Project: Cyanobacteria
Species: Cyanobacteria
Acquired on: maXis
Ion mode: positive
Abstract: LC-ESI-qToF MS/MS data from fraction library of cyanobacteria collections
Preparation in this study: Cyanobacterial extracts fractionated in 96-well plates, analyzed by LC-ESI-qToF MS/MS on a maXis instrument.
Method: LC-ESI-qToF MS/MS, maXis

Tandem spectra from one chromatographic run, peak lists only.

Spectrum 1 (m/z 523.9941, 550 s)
strong (>30%): 523.9984
medium (5-30%): 158.0939 210.1142 264.1544 294.8289 357.3467 358.7662 372.1832 377.2563 432.9058 444.3582 456.8413 494.7696 507.4218 518.4980 520.5935 521.4247 522.3410

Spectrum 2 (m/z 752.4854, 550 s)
strong (>30%): 752.4884
medium (5-30%): 122.0704 146.9458 226.9513 312.7410 385.2389 386.2446 396.1040 422.2569 582.8463 619.0677 711.3166 719.5400 749.2684 749.5273 750.0138 750.1074 750.5051

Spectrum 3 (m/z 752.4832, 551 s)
strong (>30%): 752.4906
medium (5-30%): 226.9500 385.2301 459.0927 557.2113 711.3832 749.4618 749.5270 750.0201 750.5131 750.5529
weak (<5%): 333.1867 386.2377 397.2572 709.3839 710.3746 746.4982 750.6360

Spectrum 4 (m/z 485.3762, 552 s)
strong (>30%): 485.3801
medium (5-30%): 385.2325 386.2313 452.3003 483.2463
weak (<5%): 120.9123 152.0698 177.8829 195.0573 211.1163 228.1890 277.1435 288.9224 336.7559 448.4026 482.3032 482.5229 482.8251

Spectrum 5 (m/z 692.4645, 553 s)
strong (>30%): 692.4700
medium (5-30%): 302.1934 331.1813 352.9069 381.2947 385.2342 386.2363 455.2765 459.2807 515.3177 690.3405 690.4124
weak (<5%): 139.1497 192.1364 226.9644 233.1882 319.2142 431.9212

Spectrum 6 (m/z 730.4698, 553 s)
strong (>30%): 730.4758
medium (5-30%): 133.0836 144.0750 226.9542 254.8967 336.9242 339.2879 357.1701 372.1719 385.2271 386.2298 539.3571 618.8354 622.8616 727.4496 727.5338 727.9943 728.4911

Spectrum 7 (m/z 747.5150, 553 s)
strong (>30%): 385.2360 386.2365 747.5258
medium (5-30%): 158.9608 226.9478 249.9741 264.1545 307.1743 385.3031 387.2392 389.3059 428.2442 430.9127 560.1609 610.9059 665.1848 745.4153 745.9987

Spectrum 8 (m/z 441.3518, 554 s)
strong (>30%): 441.3550
medium (5-30%): 158.9686 177.1383 185.1295 212.2518 306.8819 318.6782 328.1686 342.8532 359.2459 371.1576 373.2597 398.1710 407.2959 439.2563 439.3199
weak (<5%): 308.8920

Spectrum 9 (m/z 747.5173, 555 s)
strong (>30%): 385.2346 747.5242
medium (5-30%): 153.1075 185.1295 250.1035 278.2816 386.2381 430.9176 445.3791 472.9084 598.7994 630.3893 708.9691 709.3803 709.9706 744.8699 745.4667 745.5924

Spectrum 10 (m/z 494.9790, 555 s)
strong (>30%): 158.9617 220.9406 226.9482 249.7921 269.3028 270.3128 288.9294 298.1602 332.3200 338.4167 355.8481 358.3075 474.3462 480.4680 492.3443 493.3276 493.3642 494.9753

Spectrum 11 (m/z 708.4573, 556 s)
strong (>30%): 708.4655
medium (5-30%): 704.4987 705.5016 705.9849 706.4911
weak (<5%): 158.9651 226.9522 316.2107 349.2801 357.2424 414.7596 416.2970 446.8993 504.9369 682.2670 683.4162 705.3235 706.4073

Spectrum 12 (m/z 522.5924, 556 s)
strong (>30%): 522.5967
medium (5-30%): 158.0468 197.0864 300.2393 351.3320 360.8849 371.1600 380.3325 413.1968 427.4344 437.3361 439.1482 475.4653 479.9886 519.8103 520.3038 520.5867 520.7358

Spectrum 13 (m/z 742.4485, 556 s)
strong (>30%): 708.4589 708.9609 709.4670
medium (5-30%): 200.9464 287.1381 354.2735 360.7072 385.2345 413.2696 442.8615 491.1261 532.3199 557.8940 706.3756 709.0847 709.9684 710.1516 740.4539

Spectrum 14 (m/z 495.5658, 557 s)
strong (>30%): 226.9522 495.5674
medium (5-30%): 143.0930 158.9662 225.0951 236.9873 273.1077 285.1468 294.9388 307.2413 385.2341 413.2049 429.2506 446.8757 447.2628 459.1837 459.8150 493.2734

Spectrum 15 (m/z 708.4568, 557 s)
strong (>30%): 708.4636
medium (5-30%): 705.5002 705.9883 706.4861
weak (<5%): 144.1013 204.1518 226.9522 254.1285 362.9229 364.7047 385.2489 607.1346 624.4072 646.5739 697.4886 697.9608 704.4916 705.8612

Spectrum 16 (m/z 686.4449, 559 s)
strong (>30%): 686.4501
medium (5-30%): 683.9651
weak (<5%): 177.1100 226.9519 288.9342 358.2692 364.2185 402.2948 482.8825 505.2891 547.0840 622.4248 631.9432 650.4303 675.4680 676.4640 677.2216 684.4752

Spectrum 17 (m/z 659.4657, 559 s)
strong (>30%): 659.4677
medium (5-30%): 135.0860 155.1008 218.8363 233.1522 238.2260 243.1532 328.2330 388.8664 410.2202 624.8847 646.5840 654.9956 657.4459
weak (<5%): 213.0088 285.1078 524.8387 602.9350

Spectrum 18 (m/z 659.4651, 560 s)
strong (>30%): 659.4685
medium (5-30%): 177.1142 184.8938 226.9444 255.0556 255.2050 288.9274 380.2873 529.0915 563.3398 653.9724 656.3995 657.5037
weak (<5%): 117.0575 227.9519 273.1531 527.1845 623.3286

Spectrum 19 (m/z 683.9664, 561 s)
strong (>30%): 226.9514 681.4410 683.9725
medium (5-30%): 165.1441 177.1116 193.1639 221.1414 276.1542 283.1623 323.1407 333.9612 353.3019 363.9261 447.4133 510.2305 551.8325 606.2621 665.5544

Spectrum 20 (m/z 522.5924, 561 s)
strong (>30%): 522.5941
medium (5-30%): 151.0680 173.1510 269.1718 270.2803 288.9172 354.0219 360.8350 362.9322 400.2458 405.8468 457.2914 465.2792 474.7139 488.0825 505.2175 520.3318 520.5726

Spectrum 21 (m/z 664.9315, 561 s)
strong (>30%): 664.9404
medium (5-30%): 158.9684 661.4755 661.9507 662.4553 662.9609
weak (<5%): 133.0882 246.2223 305.1722 353.3013 482.8737 483.3986 530.5618 538.3271 647.0040 649.2584 662.0374 662.2815

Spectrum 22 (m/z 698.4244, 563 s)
strong (>30%): 664.4380 664.9382 665.4440
medium (5-30%): 226.9524 385.2332 430.9159 664.5615 665.9421 694.9294 695.4286 698.4261
weak (<5%): 142.1589 338.1093 424.8970 560.8733 566.8928 666.4517 676.4347

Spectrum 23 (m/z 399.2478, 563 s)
strong (>30%): 399.2496
medium (5-30%): 145.0515 191.9382 192.0678 204.0726 215.1228 285.2325 316.2105 329.1607 334.1690 357.1407 359.1554 374.2523 397.2997 397.3303 397.3733

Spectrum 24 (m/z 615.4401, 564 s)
strong (>30%): 615.4459
medium (5-30%): 613.3397 613.3798
weak (<5%): 158.9674 177.1124 226.9515 231.0785 277.1769 397.3811 399.2399 539.2795 548.8522 571.7649 584.8756 612.4255 612.4691 612.5768 613.4229

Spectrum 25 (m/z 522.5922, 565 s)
strong (>30%): 522.5969
medium (5-30%): 184.8886 270.0970 270.2801 270.3137 281.2005 345.9850 390.4067 402.2275 437.2484 447.4056 451.3540 453.8899 463.3333 484.3317 500.5996 519.8186 520.4949

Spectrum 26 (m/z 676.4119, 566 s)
strong (>30%): 642.4222 642.9251 643.4333
medium (5-30%): 226.9490 301.1985 311.2058 327.1421 538.3280 542.9178 640.3913 641.9130 642.5484 643.9351 646.8735 650.9033 672.9650 673.4539
weak (<5%): 128.9578

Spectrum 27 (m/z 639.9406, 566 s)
strong (>30%): 639.9476
medium (5-30%): 133.0930 144.0740 188.1007 201.1071 288.9218 310.1991 358.7671 377.2147 387.8082 426.1762 464.2547 595.8814 602.8675 606.8708 621.6763 631.4150 637.3978

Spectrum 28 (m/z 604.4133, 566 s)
strong (>30%): 604.4178
medium (5-30%): 139.0185 140.1423 158.9661 263.9287 336.9321 352.3246 376.2028 381.2993 394.8821 415.2418 454.2546 492.2334 496.2459 518.9207 550.7027 601.4075 602.3639

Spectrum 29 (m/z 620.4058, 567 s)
strong (>30%): 620.4102
medium (5-30%): 617.9305 618.4351
weak (<5%): 155.1009 166.0917 226.9550 232.1279 336.2599 429.2210 446.3156 502.3591 528.8628 607.2476 608.9160 609.9177 610.9281 617.4504 618.3816

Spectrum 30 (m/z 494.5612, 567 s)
strong (>30%): 494.5641
medium (5-30%): 226.9510 288.9205 399.2510 430.3699
weak (<5%): 158.9615 165.0956 183.1015 242.2786 244.8473 270.3021 271.3309 292.9189 293.1880 378.8198 401.2618 491.0061 492.3023

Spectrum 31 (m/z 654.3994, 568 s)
strong (>30%): 620.4088 620.9112
medium (5-30%): 226.9568 278.2173 620.2930 621.4112 621.9106 654.4044
weak (<5%): 254.2904 277.1393 277.1836 522.6028 527.3080 609.9672 620.2374 622.5242 628.8970 651.4008

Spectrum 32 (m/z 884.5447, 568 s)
strong (>30%): 884.5513
medium (5-30%): 158.9641 200.9545 217.1441 226.9480 265.9657 320.8662 321.8722 399.2502 410.7565 444.8496 480.5503 583.8803 669.4220 670.4251 695.4363 881.5174 882.5248

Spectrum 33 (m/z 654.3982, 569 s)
strong (>30%): 620.4078 620.9110 621.4098
medium (5-30%): 226.9489 277.1794 621.9146 622.4088 651.4086
weak (<5%): 277.1380 278.2127 317.1591 584.1303 612.3974 614.0679 620.5980 628.3890 628.9288 631.4631

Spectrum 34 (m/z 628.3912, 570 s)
strong (>30%): 598.3957 598.9005
medium (5-30%): 288.9198 363.1530 581.3695 581.8542 598.2693 598.4874 606.3763 609.0891
weak (<5%): 133.0863 184.8915 227.9524 320.8776 358.9144 362.9406 560.4733 628.3964

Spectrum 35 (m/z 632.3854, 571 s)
strong (>30%): 598.3969 598.8965
medium (5-30%): 226.9509 599.4011 599.9038 600.4029
weak (<5%): 362.9224 430.9084 498.9120 505.2769 563.3743 596.5027 598.5634 598.8190 609.3918 610.4158 611.9261 629.3884

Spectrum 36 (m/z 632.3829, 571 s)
strong (>30%): 598.3962 598.8997
medium (5-30%): 362.9275 599.4005 599.9047
weak (<5%): 226.9541 232.1240 430.9096 498.8991 566.8716 598.3244 598.7869 599.8002 610.8944 629.9120

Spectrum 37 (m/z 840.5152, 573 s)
strong (>30%): 840.5269
medium (5-30%): 184.9002 216.1435 217.1437 226.9542 306.8971 464.3755 466.5383 467.5399 484.1541 625.3989 626.3955 651.4070 652.4057 653.4011 702.8768 792.3118 837.5715

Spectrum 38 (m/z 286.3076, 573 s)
strong (>30%): 286.3111
medium (5-30%): 165.1271 204.9812 220.9385 238.1659 261.1407 262.8962 284.3218

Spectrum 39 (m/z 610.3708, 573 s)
strong (>30%): 576.3851 576.8875
medium (5-30%): 577.3896 577.8846 607.3887
weak (<5%): 235.1280 311.2958 422.1737 575.9191 578.3857 587.3774 607.8835

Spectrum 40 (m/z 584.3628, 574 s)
strong (>30%): 584.3688
medium (5-30%): 175.1161 177.1098 184.1244 209.0611 232.1302 242.8784 263.0898 314.8429 315.1722 380.2794 385.3291 400.0250 554.3709 554.8707 573.3478 581.3567 582.4083

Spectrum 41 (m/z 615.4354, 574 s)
strong (>30%): 615.4427
medium (5-30%): 254.1425 576.8840 609.4150 613.3359 613.5435
weak (<5%): 235.1280 237.1167 298.1613 314.8791 316.2188 326.9057 334.2066 500.3744 529.3643 576.3802 584.8645 611.9246

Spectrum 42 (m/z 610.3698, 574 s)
strong (>30%): 576.3844 576.8848
medium (5-30%): 235.1284 399.2491 577.3848 577.9026 606.8864
weak (<5%): 311.2944 312.2912 331.2158 472.9145 474.8075 576.9748 578.2469 578.3882 584.3641 584.8727 585.8900

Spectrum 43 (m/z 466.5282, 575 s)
strong (>30%): 466.5345
medium (5-30%): 140.9567 191.0000 262.9123 270.3204 271.8275 280.2984 288.9308 301.2272 344.2192 347.0085 399.2531 431.2828 439.7836 461.8070 464.3025 464.3756

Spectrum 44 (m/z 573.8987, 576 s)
strong (>30%): 565.3890 565.8976 573.9034
medium (5-30%): 122.0667 133.0888 144.0767 301.2028 309.6919 336.7723 395.9476 399.2385 439.2382 450.2651 467.9635 475.3405 530.5167 543.8795 566.4037

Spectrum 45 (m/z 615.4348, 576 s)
strong (>30%): 615.4404
medium (5-30%): 137.1319 171.1439 218.1225 222.1585 266.1680 343.1343 399.2489 479.2357 483.2913 483.7857 565.8530 577.8876 584.3834 584.8643 593.8930 596.8500 613.3515

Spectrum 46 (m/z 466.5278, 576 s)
strong (>30%): 466.5330
medium (5-30%): 144.0900 185.1138 214.2691 226.9520 333.9444 360.7534 378.1942 397.2435 399.2519 400.2538 409.2954 423.2656 425.0729 444.2639 445.2375 464.3288 464.8950

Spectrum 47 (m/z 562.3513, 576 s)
strong (>30%): 562.3588
medium (5-30%): 162.0422 226.9433 242.1468 254.1455 320.6964 329.2049 362.9235 364.2048 377.2273 399.4875 425.3315 515.2071 519.3483 559.3583 559.8729 560.3440 560.3871

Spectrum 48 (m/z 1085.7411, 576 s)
strong (>30%): 1085.7526
medium (5-30%): 204.0504 226.9514 411.2583 474.2695 544.8591 609.7927 985.7272 988.7034 1053.4459 1083.7755
weak (<5%): 399.2569 467.1674 531.0959 555.8341 615.3187 722.7552 1080.8303

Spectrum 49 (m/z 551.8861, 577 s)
strong (>30%): 417.2328 543.3831 543.8827 544.3833
medium (5-30%): 133.0853 144.0864 146.0963 188.1018 221.1305 254.1453 276.1587 394.0256 417.7413 421.2489 424.8187 540.9598 544.8784 548.8419

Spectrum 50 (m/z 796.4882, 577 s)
strong (>30%): 796.4999
medium (5-30%): 218.1392 581.3611 607.3776 794.5231
weak (<5%): 135.0519 277.3438 360.2924 415.2267 416.2189 417.2892 424.3553 437.1831 523.4651 554.8781 617.0773 675.3265 793.5400

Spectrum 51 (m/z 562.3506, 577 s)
strong (>30%): 226.9483 562.3574
medium (5-30%): 158.9666 270.2449 288.9354 304.2392 362.9276 367.2683 436.9709 465.2555 526.3464 532.3736 532.8509 533.9706 549.1456 553.3552 559.3803 560.3871

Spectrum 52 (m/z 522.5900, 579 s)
strong (>30%): 522.5961
medium (5-30%): 107.9709 144.0329 166.0871 167.0891 184.8869 188.1013 233.1044 289.1556 292.2363 320.8643 328.1735 349.1843 367.2764 388.8622 519.5349
weak (<5%): 279.1498 421.2583

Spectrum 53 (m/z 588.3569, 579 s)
strong (>30%): 554.3726 554.8741 555.3720
medium (5-30%): 226.9493 252.8707 263.1221 263.1576 450.8300 520.3516 554.3248 555.5158 556.0975 557.6331 565.8915 584.3691 584.8681 585.3901 585.8559

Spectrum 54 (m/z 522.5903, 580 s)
strong (>30%): 522.5972
medium (5-30%): 144.0781 166.0838 184.8960 188.1012 198.2283 210.1250 232.1239 252.8781 254.1346 314.2382 356.2960 377.1964 388.8680 395.7220 455.3635 464.2559 519.3166

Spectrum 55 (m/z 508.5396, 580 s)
strong (>30%): 508.5418
medium (5-30%): 155.0959 173.1020 177.1256 200.1690 220.9264 226.9497 243.1527 253.2802 256.2653 306.8924 330.2420 371.1838 381.8795 399.2462 425.1551 493.3921 500.8637

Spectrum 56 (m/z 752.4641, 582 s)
strong (>30%): 752.4702
medium (5-30%): 216.1419 342.1945 379.2703 389.2795 438.7859 532.3433 537.3384 538.3377 539.3496 563.3569 709.3752 710.3842 711.3824 712.3818 749.4868 749.5273 750.5039

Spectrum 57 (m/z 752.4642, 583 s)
strong (>30%): 752.4743
medium (5-30%): 107.0546 160.0849 373.2989 487.0955 537.3385 538.3348 563.3512 695.3462 709.3784 710.3836 711.3812 712.3854 714.3950 749.3787 749.5032 750.5168
weak (<5%): 215.1524

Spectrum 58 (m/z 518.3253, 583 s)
strong (>30%): 518.3325
medium (5-30%): 166.0896 204.9836 211.2445 224.1411 239.1399 267.1754 377.2076 386.3759 487.3546 488.8362 507.3391 515.7714 515.8553 516.2731 516.3522 516.3982 516.4857

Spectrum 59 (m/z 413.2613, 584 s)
strong (>30%): 413.2651
medium (5-30%): 159.0869 194.0090 216.9190 242.2859 271.0172 287.1249 327.2578 341.2309 342.2425 343.1155 345.3307 350.3372 371.1593 374.1529 410.4692 411.3113 411.4776

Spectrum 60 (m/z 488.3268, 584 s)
strong (>30%): 488.3313
medium (5-30%): 351.1968
weak (<5%): 133.0837 135.0080 155.0966 177.1117 210.1219 216.9251 221.1344 223.1176 243.1509 276.1553 413.2606 418.2857 477.3401 477.8430 485.7924 486.3414

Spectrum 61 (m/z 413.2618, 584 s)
strong (>30%): 413.2655
medium (5-30%): 201.2347 230.8371 235.1320 263.2348 301.2511 329.2338 346.8859 392.3525 410.4696 411.3160 411.4714
weak (<5%): 317.1746 371.1523 411.2470

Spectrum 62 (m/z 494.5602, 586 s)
strong (>30%): 494.5655
medium (5-30%): 220.9325 242.2871 399.2414
weak (<5%): 141.1671 157.0931 158.9718 166.0900 226.9531 231.0944 244.2946 256.9674 283.1705 314.8614 362.9455 431.3985 485.3807 491.3405

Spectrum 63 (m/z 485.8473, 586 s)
strong (>30%): 351.1986 477.3439 477.8438
medium (5-30%): 111.0403 144.0769 168.2176 188.1006 199.1296 221.1456 314.7404 336.2670 342.6924 351.6996 358.2720 362.2255 437.2356 478.8411 482.7975

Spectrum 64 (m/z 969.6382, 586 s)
strong (>30%): 969.6467
medium (5-30%): 174.0328 183.0970 226.9552 253.1981 288.9239 294.9367 362.9183 420.7969 468.5496 474.9419 559.1425 578.7927 595.1260 669.1873 770.8934 894.8655 949.5549

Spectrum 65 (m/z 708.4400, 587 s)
strong (>30%): 493.3122 519.3304 708.4469
medium (5-30%): 216.1428 413.2676 414.2684 494.3140 648.4684
weak (<5%): 217.1421 415.2762 430.9211 505.8866 520.3296 554.8683 575.2169 624.7831 653.3293 706.4714

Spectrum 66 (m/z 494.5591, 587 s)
strong (>30%): 494.5642
medium (5-30%): 226.9464 359.1853 413.2618
weak (<5%): 185.0624 237.1472 242.2813 252.8750 270.3236 294.9502 295.8976 357.1493 373.1571 408.7724 415.7379 442.0941 454.8033 466.3422

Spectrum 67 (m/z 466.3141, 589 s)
strong (>30%): 466.3199
weak (<5%): 133.0840 166.0896 329.6883 400.2377 455.3285 455.8257 463.3058 464.3528

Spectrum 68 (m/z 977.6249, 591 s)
strong (>30%): 909.6531 910.6492
medium (5-30%): 226.9498 252.1730 260.8865 338.1176 362.9233 414.2421 430.9254 473.3514 537.3420 587.5381 589.5512 614.7168 907.8649 911.6428 975.6013 977.6379

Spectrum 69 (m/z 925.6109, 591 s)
strong (>30%): 925.6221
medium (5-30%): 106.9538 158.9666 215.1177 226.9574 294.9536 362.9263 375.1201 389.8537 413.2629 525.8217 530.5505 629.5822 635.8841 790.9897 922.0084 922.9991 923.4424

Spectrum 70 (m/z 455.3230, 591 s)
strong (>30%): 413.2657
medium (5-30%): 82.9390 144.0757 166.0914 171.0086 188.0971 254.1487 277.1517 281.1380 287.1725 298.1748 315.1120 320.8689 329.1833 389.2685 414.2750 415.2654 455.3194

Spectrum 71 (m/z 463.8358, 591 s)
strong (>30%): 125.0150 135.0473 153.1720 166.0873 172.1347 210.1125 226.9487 254.1441 266.2525 276.1455 281.1480 329.2452 399.2411 434.2548 455.3302 455.8298 458.9589 459.8289

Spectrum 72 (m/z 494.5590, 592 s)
strong (>30%): 68.0824 186.1197 217.1069 288.9297 294.9502 323.9477 336.0462 362.9253 362.9832 365.2691 413.2647 423.9416 424.8877 460.2858 461.3580 471.7899 491.3297 492.5596

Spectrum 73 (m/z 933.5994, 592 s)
strong (>30%): 865.6184 866.6244
medium (5-30%): 270.9783 362.9199 373.0804 389.8442 413.1372 429.3013 430.8158 582.8833 660.7254 772.1036 817.8769 867.6187 868.6259 887.6032 925.6270 933.6056

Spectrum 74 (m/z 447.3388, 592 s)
strong (>30%): 444.3051 444.8087
medium (5-30%): 445.3092 445.8091
weak (<5%): 268.9512 309.1356 410.2463 444.4110
